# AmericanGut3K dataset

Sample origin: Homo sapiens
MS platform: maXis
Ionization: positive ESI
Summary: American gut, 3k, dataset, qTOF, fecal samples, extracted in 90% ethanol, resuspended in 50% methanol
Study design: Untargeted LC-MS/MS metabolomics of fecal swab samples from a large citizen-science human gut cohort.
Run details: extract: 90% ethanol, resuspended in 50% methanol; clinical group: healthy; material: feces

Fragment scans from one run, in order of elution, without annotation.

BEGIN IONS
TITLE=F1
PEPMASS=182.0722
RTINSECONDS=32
174.9654 34
170.9562 82
166.0605 114
165.0539 745
164.0707 80
161.0336 45
159.9657 83
158.9371 68
147.0463 85
141.9587 123
137.0788 87
136.0735 999
136.0360 47
135.9445 47
131.9702 34
123.0418 146
120.0527 57
119.0480 330
116.9282 32
113.9622 95
102.9684 53
97.9662 68
95.0495 45
91.0532 74
89.9398 40
END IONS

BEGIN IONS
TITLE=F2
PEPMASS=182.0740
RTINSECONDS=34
166.0586 133
165.0537 717
164.0491 49
163.9367 79
159.9628 83
158.9721 62
155.0745 44
147.0419 64
141.9576 103
137.0810 105
136.0744 999
123.0446 130
119.0470 84
118.9771 51
116.9372 54
115.9824 40
113.9628 96
105.9305 32
97.9669 209
97.0715 52
END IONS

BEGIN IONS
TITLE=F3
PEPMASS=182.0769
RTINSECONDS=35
182.0806 362
166.0578 55
165.0539 561
163.9405 33
163.9242 32
159.9686 68
153.9587 35
147.0436 53
141.9575 115
139.1501 42
137.0557 30
136.0739 999
123.0778 32
123.0424 325
119.0484 96
107.0526 53
97.9664 53
END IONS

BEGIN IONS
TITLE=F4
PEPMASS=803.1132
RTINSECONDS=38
726.0883 34
719.0128 31
707.8931 41
644.0388 87
644.0007 71
623.4080 34
623.0411 141
622.9585 44
622.0258 999
574.1422 40
558.0260 50
540.0064 118
497.7257 43
494.5410 56
477.9860 31
475.9892 40
455.9785 31
434.0046 34
415.9604 31
413.9694 32
386.8470 32
331.9496 68
290.9283 56
243.9384 35
226.0145 34
181.0776 51
179.0765 34
END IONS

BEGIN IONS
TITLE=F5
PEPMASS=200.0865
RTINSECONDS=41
200.0879 999
185.1061 72
178.1077 49
177.0411 95
176.9740 129
161.0085 60
159.9610 135
158.9571 57
146.9579 69
141.9578 57
140.0677 55
135.9411 60
128.9460 69
110.0565 69
95.0320 89
89.0571 69
86.0916 72
END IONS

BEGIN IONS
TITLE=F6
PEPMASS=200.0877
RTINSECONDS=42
200.0892 999
193.9819 60
182.1157 68
179.9045 71
177.9490 68
176.9716 162
176.0128 63
158.9601 117
155.9619 60
154.9528 125
153.1004 57
146.9655 114
140.0713 77
99.0792 88
END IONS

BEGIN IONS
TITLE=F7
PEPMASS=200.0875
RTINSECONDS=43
200.0886 999
194.9917 53
176.9738 106
174.9768 90
174.1868 66
163.1416 64
153.9527 61
129.1351 42
128.9474 215
112.1005 80
106.9906 66
84.9630 122
END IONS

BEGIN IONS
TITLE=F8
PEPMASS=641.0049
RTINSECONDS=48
641.0070 999
626.9655 302
617.8625 315
603.0744 237
603.0181 250
602.0220 618
582.0282 289
579.1204 276
540.9712 434
469.0858 237
454.9019 223
442.8350 289
435.9743 263
404.7588 210
393.9660 276
377.0812 302
347.8503 237
344.9357 302
344.8882 355
320.8130 223
312.9333 355
306.0280 302
270.9417 302
263.9785 500
254.9209 289
229.9165 302
188.0658 342
173.0703 276
END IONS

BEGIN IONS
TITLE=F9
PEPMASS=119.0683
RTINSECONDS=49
96.9894 999
78.9861 531
END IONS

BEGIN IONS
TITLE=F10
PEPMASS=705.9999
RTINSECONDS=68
688.7659 42
685.9655 42
645.0210 52
644.0907 44
644.0125 999
622.0140 91
617.7523 44
602.0187 172
601.2494 42
582.0076 42
578.6731 47
570.2696 42
562.9713 76
553.9398 47
536.9446 55
533.9210 42
531.4480 60
528.6774 65
412.9904 42
353.9401 42
321.2084 57
316.9417 52
246.9160 65
229.9830 78
83.0159 63
END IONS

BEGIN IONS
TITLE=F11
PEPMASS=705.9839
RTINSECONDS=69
705.9822 625
687.9655 53
671.0135 66
670.3328 104
659.7011 66
656.0854 53
646.0092 57
645.0236 207
644.0109 999
643.0140 72
618.4065 50
613.0054 53
603.0181 66
602.1157 69
602.0152 267
562.0009 72
556.4651 69
539.0106 94
518.9671 88
509.8898 82
502.7625 57
498.0000 72
411.2531 57
333.9567 60
288.9956 69
226.9098 66
END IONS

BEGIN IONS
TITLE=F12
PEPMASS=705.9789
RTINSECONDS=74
705.9825 633
685.9786 63
663.3521 39
652.3170 49
650.5804 35
648.7965 41
648.0222 31
644.0123 999
643.3953 51
640.8979 41
627.7839 35
603.0254 33
602.0193 125
599.9416 55
594.9493 71
589.8414 37
582.8674 33
582.0210 45
562.0187 47
556.8616 59
533.9578 45
499.3872 47
455.9909 41
450.3214 37
335.9975 59
329.9514 39
270.9773 39
248.9368 37
END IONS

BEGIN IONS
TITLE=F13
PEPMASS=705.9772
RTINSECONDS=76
705.9704 430
685.9529 90
659.9623 53
645.0238 177
644.0081 999
643.8932 53
632.0118 78
622.4042 75
613.8073 59
604.7938 93
603.0052 72
602.0267 243
601.9554 62
588.1627 75
582.0273 84
577.9513 56
564.0312 56
542.0106 53
518.0033 72
517.9258 59
497.9522 72
463.2056 75
455.9492 75
351.0102 62
329.9468 62
309.9548 84
290.9308 59
274.9313 75
269.9370 53
254.8870 75
232.9300 75
98.9778 100
86.9065 56
END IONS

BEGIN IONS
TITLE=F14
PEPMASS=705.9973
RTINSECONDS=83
690.0040 45
672.1049 58
662.4650 51
645.0826 53
645.0134 127
644.0095 999
643.8837 47
636.6131 58
623.0062 58
622.0323 51
617.9462 51
602.0215 214
599.3618 49
596.2607 42
592.7070 53
582.0305 73
561.9705 53
550.7825 49
515.9940 42
478.8774 45
455.9893 62
451.2138 65
440.8870 51
436.0348 65
435.9051 73
416.3447 58
403.1745 49
389.0905 56
384.9351 51
351.9671 47
316.9339 51
310.8763 42
252.9173 42
229.9794 49
227.9568 45
82.9444 53
END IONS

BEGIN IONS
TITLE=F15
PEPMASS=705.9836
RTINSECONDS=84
705.9767 736
657.9820 38
648.4426 33
646.0032 35
645.0018 61
644.0115 999
622.0254 63
603.0187 98
602.0215 230
599.8619 46
597.0162 33
591.9822 36
573.8590 38
539.9308 40
538.0002 33
510.8723 35
503.0107 42
477.9826 31
437.9308 75
419.7725 35
393.9685 59
310.9275 31
308.9340 36
291.9503 40
END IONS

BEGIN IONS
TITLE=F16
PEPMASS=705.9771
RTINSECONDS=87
705.9779 673
677.9816 71
646.0322 138
645.9706 103
645.0153 106
644.0093 999
630.8920 53
603.0356 150
601.8180 103
593.7822 76
582.0171 50
543.0199 71
489.9389 68
455.9889 76
444.2196 79
368.8823 71
353.9605 50
337.9284 73
250.9224 59
227.9276 59
226.9085 56
86.0953 59
END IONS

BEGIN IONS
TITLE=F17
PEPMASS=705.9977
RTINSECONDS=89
704.3575 43
685.9614 34
662.8875 49
660.3279 57
646.0167 47
645.0009 224
644.0070 999
639.9766 47
621.7072 36
617.0208 38
604.0233 49
602.0956 53
602.0223 145
595.7488 68
585.7201 62
550.9636 36
540.0231 51
525.9684 49
517.9515 34
516.9644 40
516.8637 45
455.9682 34
426.9658 38
380.8732 51
351.9600 53
309.9473 36
296.9750 62
282.0360 55
211.9000 75
167.9357 47
136.9792 45
122.9903 57
90.0905 36
84.9070 51
END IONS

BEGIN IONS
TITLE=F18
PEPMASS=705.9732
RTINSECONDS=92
705.9820 819
685.9686 82
678.9881 56
665.9609 37
653.8397 39
645.7975 45
645.0183 160
644.0115 999
643.9092 108
622.0089 39
611.8592 37
607.6017 69
604.3737 65
602.0163 244
598.3328 52
541.9996 50
540.8401 43
537.7822 61
533.7561 52
518.0322 41
515.9113 48
510.9561 50
433.9799 69
375.9577 56
359.8093 39
317.7947 35
314.9474 65
309.9498 45
305.9895 35
274.9031 39
207.9517 54
88.1133 52
84.9557 50
80.9438 39
END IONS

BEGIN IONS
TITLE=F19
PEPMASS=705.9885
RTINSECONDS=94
705.9832 486
685.9886 33
645.0133 148
644.0138 999
631.8042 34
603.0200 33
602.0216 92
600.9192 36
583.0259 34
558.8358 50
525.7122 34
520.0169 39
498.0150 31
489.9463 31
458.9745 37
393.9767 61
331.9474 33
327.9573 47
327.0027 40
248.9177 34
244.1137 42
87.0880 54
END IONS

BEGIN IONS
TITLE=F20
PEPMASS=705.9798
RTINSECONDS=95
705.9801 644
685.9585 48
685.9067 38
670.6400 41
657.7715 41
648.4453 55
646.0009 48
645.0174 160
644.0076 999
635.9834 72
622.0538 119
602.0220 410
601.8699 64
585.9072 50
580.9457 48
572.9198 55
567.5779 60
539.9885 60
536.1780 50
519.9911 38
503.0241 55
498.8802 60
498.0069 93
473.8085 43
415.9954 64
363.0066 45
357.9249 43
292.9300 55
291.9341 43
271.9254 41
267.8811 50
227.9176 50
186.9558 45
END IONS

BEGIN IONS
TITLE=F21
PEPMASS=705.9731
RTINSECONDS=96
705.9802 739
659.9756 52
659.9379 47
657.9796 38
645.0172 133
644.0792 64
644.0170 999
643.9447 52
627.8602 64
624.8867 52
603.0325 163
602.0165 310
601.8881 38
585.3999 57
583.0302 38
582.0212 161
518.8874 38
518.0133 80
511.9483 43
506.0844 62
478.7560 38
435.9614 40
432.9995 64
415.9721 40
392.9878 78
352.9560 64
351.9691 78
342.7124 50
340.2231 43
339.2198 47
331.9516 54
294.7565 43
291.9401 45
226.9102 43
83.0201 90
END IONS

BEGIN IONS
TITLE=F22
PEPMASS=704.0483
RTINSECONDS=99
685.9746 65
683.9294 59
664.0222 91
646.0145 62
645.0112 380
644.0077 999
632.0022 56
622.8921 80
603.0306 50
602.0292 221
540.0059 106
518.0198 53
488.0467 68
477.9949 53
448.8888 53
443.7926 62
421.8408 77
376.9347 50
332.9373 56
289.9736 56
286.9306 74
231.9815 59
230.9010 77
227.9538 56
186.9532 77
144.0009 62
83.0210 68
END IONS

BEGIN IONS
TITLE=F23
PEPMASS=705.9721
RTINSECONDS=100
705.9743 626
689.5835 87
685.9725 49
678.9893 66
668.9307 75
646.0117 52
645.0018 188
644.1027 69
644.0187 999
637.9514 49
622.0450 84
613.9045 61
604.0108 66
602.0279 208
601.9435 72
594.7947 46
583.0160 98
582.0042 107
538.0110 49
536.3621 64
497.8361 81
469.1856 66
456.0042 52
455.0316 104
440.2169 46
431.2060 75
373.9576 58
203.1743 61
END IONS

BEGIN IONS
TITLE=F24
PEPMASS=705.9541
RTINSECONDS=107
703.9896 51
690.0107 93
685.9775 180
677.9924 115
657.9667 65
645.0042 87
644.0106 999
621.9747 48
611.6500 62
608.1832 67
602.0158 373
585.0022 84
582.2084 93
582.0223 48
536.4745 109
527.7383 53
505.9870 56
491.9193 62
482.8496 56
457.0045 53
453.9474 79
413.9780 109
251.0789 81
187.9448 79
END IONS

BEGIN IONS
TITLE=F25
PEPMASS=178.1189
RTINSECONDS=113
178.1215 999
174.9632 73
170.9699 110
160.0049 86
155.9747 68
150.0121 52
149.0073 60
148.9708 44
145.0842 68
128.9498 73
119.0501 180
91.0523 141
END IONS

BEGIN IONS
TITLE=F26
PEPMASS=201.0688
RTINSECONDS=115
201.0711 999
182.9760 83
177.9525 55
176.9753 44
158.9576 152
156.1544 116
154.9396 66
153.9511 63
128.9464 66
114.0571 105
85.0640 102
END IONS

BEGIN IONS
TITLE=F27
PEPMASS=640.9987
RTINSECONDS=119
641.0062 999
639.2159 169
621.1971 266
602.0242 628
599.9563 210
581.7863 210
571.2504 177
508.9156 193
472.3156 338
419.9552 129
413.8739 161
351.9646 129
331.9424 218
321.2104 201
219.9118 129
END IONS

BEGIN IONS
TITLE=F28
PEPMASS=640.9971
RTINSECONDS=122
637.9768 179
603.0260 179
602.0202 999
597.7906 179
582.0222 581
562.0192 154
550.8603 171
521.8824 162
510.0297 171
477.9910 171
466.8668 145
455.9965 213
454.7842 256
403.8350 222
370.9205 188
337.8217 196
334.8580 171
311.9368 145
304.9963 179
291.0558 213
284.2666 154
213.9666 196
207.9540 188
END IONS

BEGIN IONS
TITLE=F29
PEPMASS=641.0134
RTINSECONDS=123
603.0223 204
602.0230 999
582.0140 320
581.9743 223
571.9854 155
549.1815 223
521.9871 213
520.0040 262
503.7992 194
458.7751 242
456.0285 359
455.9879 184
431.9832 301
407.8179 223
403.0992 175
342.7830 204
337.1959 262
327.0098 155
315.0346 194
299.0733 213
274.9345 252
269.0488 165
247.9317 233
228.9213 233
191.0494 223
176.0953 242
END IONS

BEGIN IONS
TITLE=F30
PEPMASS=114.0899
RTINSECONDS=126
114.0891 999
108.9543 49
100.9408 34
90.9462 73
END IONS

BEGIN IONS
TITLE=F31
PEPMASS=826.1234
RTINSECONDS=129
800.0228 45
788.0226 39
760.0037 39
710.9686 43
668.0219 43
667.9062 45
645.9583 45
623.0198 130
622.0326 999
541.0161 73
539.9982 86
539.9456 39
521.1141 41
520.5161 48
517.5082 39
475.9860 56
465.0384 37
461.4978 86
430.9181 52
424.0009 78
415.1356 43
408.9191 39
393.9684 47
379.1055 45
286.9379 80
269.9430 43
246.9812 47
233.0218 50
209.0946 43
209.0697 45
205.0956 169
189.0704 71
188.0681 138
180.9689 61
148.0635 50
116.9604 41
END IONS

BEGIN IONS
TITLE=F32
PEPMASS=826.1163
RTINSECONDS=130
737.9262 38
729.0951 45
723.1431 38
661.6326 54
649.0596 36
643.9987 61
623.0401 97
622.0304 999
621.9703 34
604.9702 38
579.7196 41
557.9998 61
536.4567 54
518.0148 43
511.5279 43
509.5011 36
469.0029 47
441.9572 50
435.0268 47
393.9602 52
354.0308 39
331.9538 41
287.9483 32
274.9323 43
269.9304 41
267.9391 59
241.1357 38
219.9787 41
217.0822 41
207.0943 50
206.0965 48
205.0918 156
189.0734 34
188.0703 286
159.0947 50
146.0582 38
END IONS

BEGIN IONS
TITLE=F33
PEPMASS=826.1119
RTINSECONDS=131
796.7823 48
784.4691 76
747.0164 71
723.0582 48
717.6046 54
695.9952 54
688.8780 96
679.8964 51
656.9733 88
650.9811 88
650.2197 62
645.0015 54
631.4976 51
624.2077 65
622.0266 999
585.0196 57
551.3168 102
511.9410 71
413.9688 45
411.9446 79
349.0345 48
333.1518 48
331.9463 54
311.1180 65
309.9305 76
309.0955 74
292.9105 74
280.0994 59
267.9383 51
257.9837 48
226.9111 88
205.0991 136
205.0413 85
188.0675 201
144.0749 96
132.0704 76
END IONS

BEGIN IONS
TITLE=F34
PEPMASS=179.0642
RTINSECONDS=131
119.0488 999
109.9672 158
96.0661 243
91.0528 177
END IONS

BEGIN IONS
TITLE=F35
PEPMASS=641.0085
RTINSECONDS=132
641.0058 999
639.0427 309
625.8232 294
601.9951 250
599.5845 309
535.1791 411
533.2092 309
521.9931 573
521.9442 250
520.0057 235
509.8507 323
464.8321 309
461.7437 323
428.9281 382
422.4748 411
290.8858 235
288.8743 294
276.1643 558
259.1359 338
252.1336 323
218.8512 338
214.1891 294
127.9492 309
END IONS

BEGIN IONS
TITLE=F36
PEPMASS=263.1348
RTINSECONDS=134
263.1354 355
261.1276 999
179.0866 31
END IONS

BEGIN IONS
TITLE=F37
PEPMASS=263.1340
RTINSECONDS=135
263.1330 303
261.1289 999
END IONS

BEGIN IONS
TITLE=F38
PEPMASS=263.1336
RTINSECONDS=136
263.1351 360
261.1289 999
END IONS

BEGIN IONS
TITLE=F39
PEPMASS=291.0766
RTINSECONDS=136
291.0764 661
289.0867 999
287.9346 49
265.0976 65
264.9052 44
250.9830 70
249.0376 67
247.0895 91
247.0332 114
240.0705 52
239.0771 49
234.0694 62
232.0866 42
225.0427 52
221.0665 96
219.0284 75
217.0408 47
214.1052 47
213.9813 88
205.0028 44
203.0537 47
203.0008 54
194.0201 49
177.0400 78
165.0647 73
161.0107 67
159.0346 54
141.0697 62
133.0143 148
END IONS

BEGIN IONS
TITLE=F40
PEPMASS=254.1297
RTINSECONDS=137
254.1331 148
239.1858 121
239.1475 999
235.1104 181
235.0588 50
231.0867 53
227.1304 65
226.0421 65
211.1048 45
207.1188 393
190.0626 63
177.0886 81
164.8956 45
164.0669 58
147.0637 68
133.0821 367
131.0692 156
121.0800 73
103.0369 367
98.9751 63
93.0533 81
89.0571 347
77.0585 43
END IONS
